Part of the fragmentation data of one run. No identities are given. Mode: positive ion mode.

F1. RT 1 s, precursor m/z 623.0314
[331.957, 12],[393.969, 25],[413.978, 18],[415.971, 15],[455.989, 20],[475.992, 24],[477.990, 38],[540.006, 100],[558.018, 33],[623.032, 99]

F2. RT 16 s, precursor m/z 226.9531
[114.060, 7],[125.077, 75],[142.053, 9],[142.090, 46],[153.064, 8],[154.077, 22],[170.087, 8],[181.131, 20],[184.082, 9],[209.131, 100]

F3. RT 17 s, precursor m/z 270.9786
[134.026, 21],[135.007, 100],[144.100, 8],[158.035, 6],[162.053, 14],[174.026, 6],[179.117, 6],[188.084, 6],[213.980, 5],[214.015, 9]

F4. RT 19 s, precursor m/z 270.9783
[134.023, 19],[135.007, 100],[136.015, 5],[138.032, 5],[144.095, 9],[176.069, 6],[214.016, 13]

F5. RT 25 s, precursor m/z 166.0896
[103.060, 86],[104.062, 11],[120.086, 100],[121.089, 13]

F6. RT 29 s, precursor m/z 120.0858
[102.051, 11],[102.072, 5],[103.060, 100],[104.060, 24],[118.073, 18],[118.095, 5],[120.084, 27]

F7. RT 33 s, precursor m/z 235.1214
[110.077, 69],[111.081, 11],[128.055, 34],[146.066, 100],[148.045, 12],[154.066, 13],[162.102, 14],[187.070, 13],[187.092, 13],[235.122, 50]

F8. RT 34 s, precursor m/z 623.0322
[331.952, 15],[393.967, 25],[413.974, 14],[415.975, 17],[455.986, 20],[475.987, 23],[477.987, 51],[540.007, 98],[558.012, 36],[623.033, 100]

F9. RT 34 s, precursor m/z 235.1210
[110.076, 85],[111.080, 9],[130.069, 15],[135.003, 8],[146.063, 100],[158.062, 14],[159.061, 12],[187.089, 17],[217.119, 11],[235.119, 53]

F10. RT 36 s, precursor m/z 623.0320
[351.962, 15],[393.969, 23],[413.973, 17],[415.973, 17],[455.990, 18],[475.993, 27],[477.990, 41],[540.005, 100],[558.019, 33],[623.029, 91]

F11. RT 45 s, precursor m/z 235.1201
[110.077, 80],[128.038, 7],[128.053, 10],[146.066, 100],[154.078, 7],[158.063, 7],[162.106, 9],[207.131, 12],[217.113, 15],[235.121, 70]

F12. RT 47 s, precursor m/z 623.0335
[393.970, 19],[413.974, 12],[415.972, 13],[455.989, 18],[475.994, 24],[477.988, 35],[540.006, 100],[541.007, 13],[558.016, 32],[623.032, 100]

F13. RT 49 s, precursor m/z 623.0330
[393.972, 21],[413.977, 14],[415.971, 13],[455.986, 21],[475.994, 21],[477.990, 37],[540.006, 96],[541.006, 10],[558.016, 31],[623.030, 100]

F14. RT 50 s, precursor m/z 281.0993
[119.040, 12],[121.032, 5],[136.030, 6],[136.068, 100],[137.059, 10],[137.085, 6],[149.028, 35],[150.083, 9],[159.093, 5],[162.046, 30]

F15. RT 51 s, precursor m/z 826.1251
[188.074, 62],[189.074, 4],[205.077, 4],[205.100, 11],[304.028, 6],[622.027, 100],[623.040, 17]

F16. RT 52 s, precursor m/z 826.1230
[146.069, 7],[188.072, 53],[189.073, 9],[205.097, 20],[206.105, 5],[304.010, 4],[540.006, 4],[622.031, 100],[623.031, 20],[624.030, 6]

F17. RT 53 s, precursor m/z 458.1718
[132.109, 45],[188.074, 32],[209.133, 17],[226.157, 13],[227.081, 13],[230.115, 15],[233.029, 14],[251.043, 11],[327.080, 100],[328.080, 29]

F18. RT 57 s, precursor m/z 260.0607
[103.060, 8],[112.091, 4],[121.069, 100],[122.070, 13],[138.097, 6],[180.100, 4],[201.019, 14],[202.031, 6],[218.050, 6]

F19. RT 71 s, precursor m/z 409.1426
[95.069, 8],[107.062, 8],[120.086, 100],[121.081, 9],[131.053, 5],[136.081, 7],[149.064, 10],[166.088, 31],[167.089, 8],[168.080, 14]

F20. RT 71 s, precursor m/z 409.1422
[95.071, 7],[103.058, 6],[120.085, 100],[121.091, 9],[131.055, 5],[149.027, 7],[149.063, 16],[166.086, 39],[168.082, 19],[169.081, 7]

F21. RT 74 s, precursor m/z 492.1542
[120.053, 10],[120.083, 100],[121.089, 9],[149.062, 12],[166.089, 26],[168.058, 13],[217.114, 12],[245.116, 11],[327.080, 21],[328.079, 10]

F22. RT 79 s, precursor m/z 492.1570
[103.060, 8],[120.055, 8],[120.086, 100],[131.054, 12],[144.088, 13],[166.091, 38],[217.108, 8],[245.118, 8],[286.141, 9],[327.071, 13]

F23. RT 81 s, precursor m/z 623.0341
[393.969, 25],[413.978, 14],[415.971, 13],[455.988, 23],[475.992, 22],[477.991, 39],[540.007, 100],[541.011, 10],[558.019, 35],[623.033, 97]

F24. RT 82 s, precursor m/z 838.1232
[144.084, 33],[171.097, 4],[215.141, 40],[216.150, 8],[217.099, 24],[540.005, 5],[621.935, 8],[622.033, 100],[623.029, 11]

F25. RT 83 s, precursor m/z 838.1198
[144.086, 23],[215.141, 46],[216.143, 7],[217.098, 18],[622.032, 100],[623.025, 9]

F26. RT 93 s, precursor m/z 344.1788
[152.067, 10],[153.073, 13],[154.076, 8],[173.089, 7],[185.173, 8],[229.102, 7],[233.040, 29],[251.048, 26],[327.076, 100],[328.087, 18]

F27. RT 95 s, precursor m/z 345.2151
[121.052, 12],[152.068, 17],[153.074, 14],[197.135, 12],[201.127, 15],[229.106, 12],[233.035, 34],[251.046, 20],[327.076, 100],[328.084, 32]

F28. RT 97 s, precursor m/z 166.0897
[95.067, 14],[103.060, 99],[104.061, 11],[107.054, 4],[120.086, 100],[121.089, 10]

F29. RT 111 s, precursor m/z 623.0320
[331.955, 15],[393.971, 25],[413.976, 12],[455.988, 18],[475.995, 21],[477.989, 35],[540.006, 100],[541.009, 12],[558.017, 33],[623.032, 90]

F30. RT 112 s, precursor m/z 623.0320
[331.955, 13],[393.970, 24],[413.979, 18],[415.975, 16],[455.988, 22],[475.991, 22],[477.991, 42],[540.006, 100],[558.017, 39],[623.032, 92]

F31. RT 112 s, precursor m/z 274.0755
[103.062, 13],[121.069, 100],[122.078, 8],[130.070, 4],[138.094, 9],[181.090, 5],[185.071, 5],[194.125, 6],[201.021, 11],[218.055, 5]

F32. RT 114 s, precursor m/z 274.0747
[103.061, 11],[120.063, 9],[121.069, 100],[122.039, 4],[122.071, 13],[185.077, 5],[194.126, 8],[201.022, 17]

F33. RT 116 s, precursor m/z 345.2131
[152.070, 23],[153.075, 35],[201.112, 9],[215.023, 8],[229.092, 10],[233.035, 36],[234.044, 14],[251.050, 18],[327.079, 100],[328.083, 33]

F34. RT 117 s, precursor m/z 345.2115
[153.076, 28],[156.108, 9],[168.063, 7],[185.172, 8],[201.112, 7],[229.100, 11],[233.038, 16],[251.045, 19],[327.079, 100],[328.082, 20]

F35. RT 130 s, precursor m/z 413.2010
[126.060, 16],[136.067, 85],[162.046, 41],[169.134, 26],[171.080, 12],[173.095, 14],[187.106, 27],[215.139, 100],[229.149, 12],[281.100, 25]

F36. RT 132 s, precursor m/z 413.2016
[136.066, 56],[143.031, 8],[162.046, 34],[171.083, 7],[187.108, 16],[200.141, 9],[203.109, 8],[215.140, 100],[216.145, 13],[281.099, 14]

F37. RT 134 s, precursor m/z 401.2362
[143.117, 11],[157.098, 9],[171.156, 19],[175.129, 10],[187.108, 16],[203.104, 100],[204.104, 14],[215.141, 72],[217.124, 10],[229.154, 24]

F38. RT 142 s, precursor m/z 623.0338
[331.955, 14],[393.970, 25],[413.978, 18],[415.976, 14],[455.985, 24],[475.992, 29],[477.991, 40],[540.006, 100],[558.016, 31],[623.032, 82]

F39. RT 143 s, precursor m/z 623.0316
[331.955, 12],[393.969, 19],[413.977, 15],[415.975, 12],[455.987, 19],[475.993, 22],[477.990, 39],[540.005, 100],[558.016, 29],[623.032, 77]

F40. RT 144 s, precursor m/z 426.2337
[98.100, 10],[99.061, 17],[101.077, 11],[184.146, 21],[187.114, 100],[195.119, 11],[212.140, 36],[213.118, 8],[215.140, 12],[217.122, 8]

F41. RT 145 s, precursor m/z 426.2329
[98.102, 8],[100.081, 11],[142.096, 8],[153.111, 13],[170.089, 13],[187.112, 100],[195.121, 8],[203.107, 12],[212.140, 63],[213.142, 8]

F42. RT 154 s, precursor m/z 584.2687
[155.089, 19],[224.066, 12],[229.156, 100],[230.155, 21],[281.090, 48],[299.103, 16],[301.073, 12],[307.115, 10],[338.113, 10],[356.120, 27]

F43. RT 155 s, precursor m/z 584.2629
[224.064, 13],[225.073, 10],[229.155, 100],[230.161, 14],[281.087, 23],[286.184, 8],[299.096, 8],[307.141, 6],[356.124, 9],[453.170, 6]

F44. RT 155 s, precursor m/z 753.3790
[126.059, 10],[195.117, 10],[228.136, 17],[245.114, 30],[282.145, 33],[332.141, 7],[526.175, 14],[526.250, 100],[527.256, 30],[528.247, 7]

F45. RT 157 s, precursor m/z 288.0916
[121.070, 100],[135.081, 11],[138.096, 12],[152.078, 8],[180.077, 8],[191.070, 8],[198.081, 17],[202.087, 8],[204.110, 8],[208.139, 11]

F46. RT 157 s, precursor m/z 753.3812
[157.097, 9],[195.117, 16],[228.136, 19],[245.115, 22],[282.141, 34],[422.232, 9],[429.195, 10],[526.156, 10],[526.248, 100],[527.247, 22]

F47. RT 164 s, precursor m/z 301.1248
[110.064, 12],[130.069, 11],[136.081, 15],[197.052, 44],[212.078, 100],[222.106, 14],[227.090, 13],[241.092, 17],[255.117, 37],[256.121, 15]

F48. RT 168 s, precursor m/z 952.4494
[302.116, 87],[387.210, 29],[415.193, 70],[498.233, 44],[516.256, 72],[649.298, 28],[718.340, 100],[719.347, 33],[750.345, 48],[952.443, 45]

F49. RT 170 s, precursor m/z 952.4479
[302.113, 77],[387.203, 40],[415.199, 60],[498.233, 38],[516.250, 88],[649.297, 36],[718.345, 100],[719.350, 28],[750.352, 51],[952.452, 47]

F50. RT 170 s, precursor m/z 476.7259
[136.079, 59],[155.088, 22],[203.105, 100],[205.066, 13],[207.115, 45],[210.122, 10],[211.152, 11],[238.114, 17],[302.117, 71],[415.194, 13]

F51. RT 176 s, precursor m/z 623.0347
[331.955, 14],[393.971, 21],[413.975, 15],[415.973, 14],[455.985, 16],[475.992, 21],[477.990, 39],[540.008, 100],[558.018, 30],[623.033, 87]

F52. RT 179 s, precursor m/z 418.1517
[126.028, 51],[137.063, 100],[167.072, 34],[187.115, 31],[205.127, 95],[215.108, 42],[229.127, 38],[233.115, 87],[257.115, 35],[275.133, 33]

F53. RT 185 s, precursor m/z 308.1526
[120.017, 19],[121.107, 9],[130.054, 19],[162.025, 26],[175.075, 9],[185.082, 11],[193.102, 12],[202.123, 10],[227.082, 100],[228.084, 12]

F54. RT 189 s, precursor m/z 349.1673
[107.092, 14],[119.092, 14],[147.082, 13],[154.056, 13],[169.093, 14],[182.060, 17],[197.084, 100],[198.087, 24],[241.099, 11],[277.043, 13]

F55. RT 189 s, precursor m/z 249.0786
[107.057, 15],[117.042, 9],[135.051, 9],[145.033, 13],[161.058, 7],[163.043, 18],[173.024, 20],[174.028, 7],[191.035, 100],[192.037, 12]

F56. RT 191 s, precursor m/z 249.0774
[107.057, 13],[119.056, 7],[135.048, 18],[137.024, 8],[145.032, 12],[149.031, 6],[163.041, 15],[173.029, 45],[191.036, 100],[192.035, 16]

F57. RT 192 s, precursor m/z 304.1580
[121.070, 33],[121.105, 6],[122.076, 6],[123.124, 11],[133.069, 6],[135.084, 5],[140.042, 100],[236.096, 15],[248.103, 6],[304.159, 10]

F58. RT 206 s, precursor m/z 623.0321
[393.970, 21],[413.975, 12],[415.970, 14],[455.988, 20],[475.993, 23],[477.989, 39],[540.006, 98],[541.012, 15],[558.017, 32],[623.031, 100]

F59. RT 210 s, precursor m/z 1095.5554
[460.250, 36],[462.266, 100],[463.271, 31],[464.282, 84],[478.262, 60],[480.276, 57],[482.292, 26],[496.272, 56],[498.287, 30],[514.282, 46]

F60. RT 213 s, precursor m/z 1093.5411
[397.308, 80],[415.319, 58],[433.330, 52],[464.281, 100],[465.286, 30],[478.263, 45],[482.291, 36],[496.272, 92],[513.289, 31],[514.282, 85]

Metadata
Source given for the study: animalia
Mass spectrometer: maXis
Preparation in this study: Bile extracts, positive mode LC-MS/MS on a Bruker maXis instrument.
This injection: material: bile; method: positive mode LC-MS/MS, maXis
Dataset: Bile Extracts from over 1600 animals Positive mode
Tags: Bile Acids, Animals, Bile Salts
